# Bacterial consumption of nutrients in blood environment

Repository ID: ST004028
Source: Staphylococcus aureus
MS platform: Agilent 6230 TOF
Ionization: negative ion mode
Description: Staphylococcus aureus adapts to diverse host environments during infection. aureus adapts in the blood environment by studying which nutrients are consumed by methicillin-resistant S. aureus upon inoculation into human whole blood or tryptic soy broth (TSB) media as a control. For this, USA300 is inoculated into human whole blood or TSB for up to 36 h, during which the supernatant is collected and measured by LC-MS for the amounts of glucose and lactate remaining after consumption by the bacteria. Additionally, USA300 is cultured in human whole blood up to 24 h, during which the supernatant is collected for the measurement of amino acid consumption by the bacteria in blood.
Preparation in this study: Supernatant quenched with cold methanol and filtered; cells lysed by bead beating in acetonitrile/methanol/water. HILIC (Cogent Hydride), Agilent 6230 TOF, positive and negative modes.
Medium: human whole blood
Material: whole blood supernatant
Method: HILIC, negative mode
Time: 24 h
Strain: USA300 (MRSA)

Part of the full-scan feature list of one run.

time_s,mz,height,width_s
152,510.858,5.4e4,31
152,598.256,4.1e4,9
152,480.307,3.8e4,11
152,489.132,3.4e4,21
153,487.130,6.0e4,28
153,785.516,3.6e4,22
154,576.269,3.9e4,11
155,194.944,6.2e5,43
155,412.881,1.4e5,39
155,630.816,6.7e4,37
158,574.252,3.4e4,11
159,550.253,4.5e4,11
160,294.004,1.1e5,21
160,391.103,3.7e4,13
161,1065.925,3.5e4,92
162,196.027,9.3e4,23
162,453.103,4.2e4,12
168,532.840,5.6e4,47
169,314.904,5.7e4,53
171,135.026,3.9e4,38
171,434.863,3.6e4,50
182,197.806,3.5e4,52
186,61.988,3.4e6,116
186,212.924,7.9e4,36
186,153.867,7.9e4,56
186,155.864,5.2e4,77
187,237.975,5.6e4,13
189,136.944,6.7e4,107
192,601.139,5.2e4,17
193,539.138,5.4e4,17
195,221.978,7.4e4,8
197,124.006,1.1e5,14
204,182.030,8.5e4,61
205,495.302,1.6e5,81
207,255.028,5.0e4,13
208,227.981,2.7e5,473
210,522.321,1.1e5,62
210,497.302,6.8e4,73
210,496.306,6.0e4,82
210,735.453,3.8e4,54
216,570.134,7.0e4,24
224,215.030,1.3e5,18
224,161.967,9.6e4,100
224,242.051,6.0e4,16
224,216.923,4.2e4,103
224,598.515,3.5e4,68
227,294.898,9.9e4,60
227,237.958,8.7e4,48
227,319.917,7.4e4,51
227,219.958,5.5e4,90
227,241.940,3.8e4,76
228,301.925,3.9e4,74
230,221.953,7.1e4,74
230,192.939,6.2e4,96
231,292.912,1.8e5,37
231,214.925,1.2e5,40
231,239.944,9.0e4,78
231,276.909,7.2e4,74
232,208.938,4.1e4,64
233,317.921,4.4e4,54
236,487.304,1.3e5,11
236,196.931,8.6e4,74
236,514.323,5.7e4,11
248,826.558,1.0e5,18
248,816.529,4.3e4,18
251,194.935,1.2e5,24
251,145.976,3.7e4,66
254,98.971,1.5e5,66
255,828.572,4.4e4,24
257,212.963,8.0e5,68
257,100.967,8.7e4,62
257,214.954,6.0e4,22
258,144.976,5.5e5,66
259,213.963,6.7e4,66
259,339.032,5.9e4,9
261,126.986,7.6e4,66
264,142.977,4.8e5,144
264,274.942,1.8e5,49
264,802.559,1.1e5,23
264,134.863,3.8e4,6
264,792.529,3.8e4,23
266,336.924,3.4e4,50
267,146.969,2.1e5,69
268,211.969,9.0e4,52
268,311.037,7.7e4,10
269,267.010,1.2e5,11
270,297.020,4.1e4,13
271,665.214,3.5e4,11
272,701.190,1.2e5,11
272,711.219,9.7e4,11
272,779.206,4.7e4,11
272,140.985,4.0e4,100
273,354.915,7.1e4,57
274,281.026,1.9e5,12
275,92.007,2.0e5,90
275,194.939,8.6e4,10
276,362.101,3.6e4,15
279,263.070,8.3e4,7
279,299.048,4.0e4,6
280,132.029,4.2e5,6
280,134.890,7.7e4,12
280,294.906,5.1e4,9
280,372.902,4.0e4,61
280,217.009,3.8e4,4
281,210.968,1.1e6,55
281,290.939,2.7e5,31
281,328.116,1.4e5,6
281,288.945,1.1e5,23
281,355.135,8.5e4,6
281,370.913,7.8e4,24
281,352.921,7.2e4,35
282,272.950,2.4e5,39
282,134.864,8.3e4,15
282,132.867,7.6e4,19
282,146.044,7.5e4,4
282,251.029,6.1e4,17
282,406.133,5.9e4,4
282,270.954,4.4e4,22
282,292.138,3.4e4,7
283,197.962,1.3e5,6
283,197.042,7.8e4,6
284,573.319,1.6e5,10
284,170.023,9.0e4,7
284,159.075,5.3e4,6
284,813.469,5.1e4,10
284,286.027,3.4e4,5
285,226.044,1.3e5,6
285,237.086,5.9e4,9
285,649.512,5.8e4,8
285,223.044,5.4e4,8
285,112.040,4.9e4,10
285,204.966,3.9e4,8
285,206.959,3.7e4,8
285,284.018,3.4e4,4
286,248.039,2.3e6,8
286,249.039,2.5e5,10
286,129.974,6.5e4,10
287,134.046,5.8e5,10
287,119.035,1.6e5,14
288,180.051,4.2e5,9
288,181.050,4.7e4,11
290,180.971,3.1e5,163
309,588.896,1.6e5,107
312,452.921,1.2e5,114
315,316.946,1.3e5,129
315,1064.808,4.3e4,88
315,1132.795,3.6e4,87
315,690.878,3.5e4,94
316,996.820,4.8e4,90
317,656.883,1.3e5,105
318,724.871,1.1e5,100
318,928.833,5.8e4,93
319,860.846,6.8e4,95
322,792.858,9.0e4,99
345,459.325,1.2e5,55
345,540.329,4.9e4,14
346,608.317,3.5e4,15
363,723.501,1.1e5,16
363,791.488,5.3e4,17
368,384.934,1.7e5,139
369,520.909,1.5e5,119
379,700.480,3.7e4,290
383,699.476,6.5e4,292
383,745.482,3.8e4,81
399,672.857,4.9e4,43
400,740.845,4.3e4,39
404,536.882,5.0e4,55
408,604.870,5.1e4,51
417,468.895,4.9e4,55
421,688.831,4.0e4,48
427,620.844,3.8e4,52
432,400.908,4.9e4,72
437,248.038,5.5e4,11
438,134.045,5.2e4,10
441,484.869,3.9e4,183
456,723.501,4.2e4,17
465,280.906,3.9e4,82
474,348.894,4.5e4,113
491,416.882,3.9e4,263
501,949.670,6.7e4,18
524,332.920,5.3e4,196
536,468.895,3.8e4,71
536,552.856,3.7e4,179
540,316.946,4.6e4,68
542,536.882,3.5e4,67
563,321.081,3.7e4,23
565,347.096,3.2e5,32
566,239.016,3.5e4,15
566,337.075,3.4e4,31
572,233.098,6.2e4,41
574,279.108,1.2e5,34
605,128.959,2.1e5,112
605,459.325,1.5e5,90
605,196.946,1.4e5,140
606,262.089,5.8e4,40
610,330.077,8.0e4,44
611,460.329,5.9e4,89
617,100.967,4.9e4,144
618,505.331,1.3e5,153
618,98.971,7.1e4,156
